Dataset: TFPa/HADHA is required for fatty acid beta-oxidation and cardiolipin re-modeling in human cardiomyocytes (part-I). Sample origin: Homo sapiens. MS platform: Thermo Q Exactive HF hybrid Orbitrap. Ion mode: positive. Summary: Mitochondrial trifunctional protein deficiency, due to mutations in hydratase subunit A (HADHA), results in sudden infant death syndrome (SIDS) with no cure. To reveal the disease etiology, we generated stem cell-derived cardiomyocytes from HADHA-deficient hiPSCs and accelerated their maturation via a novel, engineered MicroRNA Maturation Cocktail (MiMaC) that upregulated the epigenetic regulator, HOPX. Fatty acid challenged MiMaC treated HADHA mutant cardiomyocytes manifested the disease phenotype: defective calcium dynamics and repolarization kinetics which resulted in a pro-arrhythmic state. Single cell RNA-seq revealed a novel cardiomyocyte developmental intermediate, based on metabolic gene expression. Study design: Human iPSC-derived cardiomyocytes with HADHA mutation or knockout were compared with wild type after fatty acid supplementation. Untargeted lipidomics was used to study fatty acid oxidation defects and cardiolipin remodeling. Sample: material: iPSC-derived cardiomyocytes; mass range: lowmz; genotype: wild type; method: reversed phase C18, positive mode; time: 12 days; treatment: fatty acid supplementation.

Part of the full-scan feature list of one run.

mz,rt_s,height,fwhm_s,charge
121.0284,282,1.8e5,9,-
930.6062,283,1.2e6,3,1
176.8819,283,1.0e6,4,-
653.5499,283,8.5e5,3,1
913.5793,283,3.5e5,3,1
787.5331,283,3.1e5,2,-
352.2483,283,4.1e5,6,-
228.1049,283,3.8e5,5,-
176.6361,283,1.6e6,4,-
214.1014,283,8.6e5,8,-
176.8868,283,6.7e5,4,-
258.0975,283,3.0e5,2,-
445.3673,283,2.9e5,6,-
338.2324,283,2.6e5,2,-
177.1328,283,2.3e5,3,-
323.1963,283,2.3e5,4,-
752.5746,284,7.2e5,7,-
710.5493,284,5.6e5,4,-
187.0575,284,4.2e5,7,-
730.0578,284,2.7e5,4,-
684.1368,284,2.7e5,4,-
816.5879,284,3.1e5,3,1
156.1131,285,1.3e6,8,-
738.5487,285,1.1e6,2,1
740.5577,285,9.1e5,5,1
786.5274,285,8.3e5,2,-
736.5120,285,8.2e5,2,-
818.5906,285,8.0e5,6,1
798.5626,285,7.3e5,2,1
182.3942,285,6.9e5,3,-
698.5562,285,6.8e5,2,-
365.3049,285,6.4e5,3,-
129.1022,285,6.3e5,9,-
209.0808,285,6.2e5,10,-
337.2735,285,5.2e5,2,-
823.5445,285,4.9e5,2,-
194.1174,285,4.5e5,8,-
386.3778,285,4.2e5,2,-
182.3992,285,4.2e5,3,-
811.5947,285,4.1e5,7,-
801.5640,285,3.7e5,3,-
495.4884,285,3.2e5,2,-
182.6451,285,3.1e5,3,-
381.2830,285,2.8e5,4,-
772.5274,285,2.4e5,4,-
714.5417,285,2.3e5,3,-
690.5428,285,2.2e5,6,-
392.2874,285,2.0e6,10,1
790.5373,285,1.4e6,3,1
436.3417,285,1.3e6,8,1
714.5068,285,1.0e6,2,-
413.2659,285,9.4e5,4,-
236.1675,285,9.2e5,7,-
132.1382,285,5.0e5,9,-
678.5434,285,4.9e5,3,1
688.4924,285,4.5e5,3,-
492.4045,285,4.1e5,7,-
747.6007,285,3.5e5,2,-
338.3414,285,3.3e5,2,-
214.1052,285,3.1e5,7,-
1026.6932,285,2.9e5,3,-
371.2403,285,2.9e5,2,-
573.5354,285,2.6e5,3,-
259.1472,286,4.4e5,3,-
167.0338,286,2.8e5,7,-
478.3890,286,8.4e5,9,-
380.2793,286,1.1e6,9,-
770.5696,286,9.2e5,6,1
728.5606,286,5.6e5,2,-
300.1444,286,5.5e5,9,-
200.0737,286,4.8e5,8,-
124.0870,286,4.1e5,2,-
587.5510,286,3.5e5,3,-
152.0472,286,3.3e5,2,-
366.2636,287,2.0e6,10,1
139.1229,287,3.6e5,9,-
447.3466,287,2.7e5,3,-
752.5634,287,3.5e5,3,-
183.6368,288,2.9e5,2,-
750.5642,288,1.6e6,2,-
183.3858,288,1.6e6,8,-
226.1435,288,1.0e6,3,-
183.3909,288,1.0e6,7,-
156.8807,288,9.3e5,3,-
932.6203,288,9.3e5,2,-
863.5645,288,7.4e5,2,-
156.8847,288,6.7e5,3,-
226.1502,288,6.5e5,3,-
226.3945,288,6.2e5,2,-
603.2932,288,5.1e5,3,-
341.3049,288,4.9e5,3,-
221.8874,288,2.4e5,2,-
183.6413,288,2.1e5,3,-
157.1351,288,2.1e5,2,-
708.6003,289,1.1e6,2,-
787.5815,289,8.2e5,4,-
717.5891,289,6.7e5,3,-
738.0363,289,3.2e5,3,-
304.2122,290,1.2e6,2,-
196.3912,290,3.2e5,4,-
176.3948,290,2.9e5,4,-
811.0642,290,8.3e5,4,-
757.4476,290,7.9e5,4,-
810.0172,290,1.6e6,5,-
756.4942,290,1.5e6,5,-
782.1703,290,1.4e6,4,-
930.6043,291,8.9e5,4,1
653.5498,291,5.3e5,4,-
304.2072,291,1.4e6,7,-
551.5036,292,9.0e5,4,-
881.5917,292,1.5e6,4,1
124.9998,292,1.2e6,9,-
754.5365,292,1.6e6,3,1
863.5641,292,1.5e6,4,-
793.5588,292,6.3e5,3,2
740.5585,293,8.7e5,2,-
236.0740,293,6.1e5,2,-
206.0892,293,5.3e5,2,-
366.2636,293,7.2e5,3,-
324.2169,293,3.3e5,2,-
202.1484,294,1.8e6,3,-
202.3933,294,1.5e6,3,-
864.5692,294,8.1e5,3,-
791.5399,294,4.9e5,3,-
790.5747,295,1.4e6,3,1
790.5384,295,1.3e6,3,-
202.3991,295,1.1e6,4,-
202.6446,295,3.8e5,3,-
758.1961,295,1.3e6,3,-
1148.3415,295,1.2e6,2,-
752.8786,295,1.2e6,3,-
758.9648,295,1.1e6,3,-
764.3250,296,1.1e6,3,-
733.6946,296,1.4e6,4,-
784.7319,296,1.3e6,3,-
764.3663,297,1.7e6,4,-
769.5602,297,1.5e6,4,2
1148.8409,297,7.0e5,2,-
536.5044,297,6.5e5,2,-
781.0522,297,2.6e5,2,-
142.0038,297,2.4e5,4,-
742.5733,298,7.1e5,6,-
690.5068,298,7.0e5,7,-
215.0876,298,4.9e5,6,-
743.5318,299,1.0e6,3,-
604.5376,299,1.0e6,3,-
816.5894,299,8.7e5,4,1
185.1273,299,4.2e5,4,-
743.5744,299,3.1e5,4,-
185.1319,299,2.8e5,4,-
792.5790,300,1.6e6,3,-
812.1289,300,6.2e5,4,-
159.0109,300,6.8e5,18,-
132.1382,300,6.2e5,4,-
706.5384,300,2.2e5,7,-
815.5603,300,1.9e5,3,-
196.3991,301,1.7e6,3,-
842.6272,301,1.7e6,4,1
603.5339,301,1.6e6,3,-
807.0684,301,8.7e5,2,-
762.5003,301,8.5e5,4,1
775.5483,301,7.7e5,4,-
774.5432,301,7.5e5,2,-
191.0702,301,5.2e5,5,-
784.1866,301,4.0e5,2,-
795.5749,301,1.0e6,3,2
860.6161,301,1.0e6,4,1
380.2792,301,7.2e5,4,-
300.1445,301,5.8e5,6,-
703.5744,301,5.2e5,4,-
822.5390,301,5.1e5,2,-
790.6493,301,4.5e5,3,-
831.5711,301,4.2e5,2,-
735.5628,301,2.2e5,4,-
158.0229,301,1.7e5,5,-
868.6423,301,4.4e5,2,-
180.1593,302,6.1e5,4,-
324.2167,302,2.1e6,4,-
889.5795,302,1.5e6,4,1
747.6029,302,8.1e5,3,-
301.1408,302,7.9e5,4,-
478.3890,302,7.5e5,5,-
135.0837,302,5.3e5,5,-
911.5607,302,4.4e5,2,-
236.1675,302,4.2e5,3,-
736.5282,302,3.1e5,2,-
691.5115,302,2.9e5,6,-
413.2660,302,2.7e5,2,-
283.2740,302,2.4e5,2,-
925.2696,303,4.7e5,2,-
492.4047,303,3.5e5,3,-
797.5886,303,3.5e5,3,-
704.5772,303,3.1e5,3,-
596.6083,303,1.4e6,3,1
788.5166,303,1.3e6,2,-
341.3049,303,3.7e5,4,-
191.6317,303,7.0e5,4,-
819.6088,303,6.6e5,4,-
610.6242,303,5.4e5,2,-
554.5623,303,4.6e5,3,-
